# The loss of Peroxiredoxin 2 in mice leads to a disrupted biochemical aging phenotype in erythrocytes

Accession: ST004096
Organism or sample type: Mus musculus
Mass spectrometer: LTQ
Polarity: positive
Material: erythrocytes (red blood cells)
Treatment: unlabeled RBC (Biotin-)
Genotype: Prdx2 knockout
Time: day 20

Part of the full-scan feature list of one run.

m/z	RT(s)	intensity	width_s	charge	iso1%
411.3	59	1.4e4	13	-	-
162.1	60	6.6e4	2	-	-
240.1	60	1.3e4	3	-	-
235.1	60	1.1e4	18	-	-
133.1	60	4.0e4	3	-	-
484.3	60	3.3e4	4	1	30
256.1	60	2.2e4	2	-	-
218.1	60	2.0e4	4	-	-
274.1	60	1.7e4	2	-	-
394.4	61	5.1e4	5	-	-
212.1	61	1.7e4	3	-	-
186.0	62	6.0e4	11	-	-
178.0	62	2.5e4	13	-	-
411.6	62	1.1e4	3	-	-
409.1	63	1.4e4	4	-	-
410.6	63	1.3e4	2	-	-
428.0	64	4.3e4	8	1	24
526.9	64	2.9e4	9	1	24
196.0	64	2.2e4	15	-	-
165.1	65	1.8e4	13	-	-
229.9	65	5.2e4	2	-	-
563.7	65	5.1e4	3	1	30
208.1	65	2.6e4	2	-	-
275.9	65	2.1e4	2	-	-
356.9	65	2.0e4	2	-	-
482.1	65	1.5e4	2	1	31
314.1	65	1.3e4	2	-	-
125.2	65	1.2e4	2	-	-
256.2	66	4.5e4	2	-	-
192.1	66	2.4e4	2	-	-
386.0	66	1.5e4	2	-	-
236.0	66	1.3e4	2	-	-
284.1	66	1.2e4	3	-	-
158.2	66	5.4e4	2	-	-
226.1	66	3.5e4	2	-	-
370.1	66	1.8e4	2	-	-
325.4	66	1.4e4	4	-	-
279.9	66	7.1e4	2	1	25
124.1	66	3.2e4	16	-	-
108.2	66	2.9e4	2	-	-
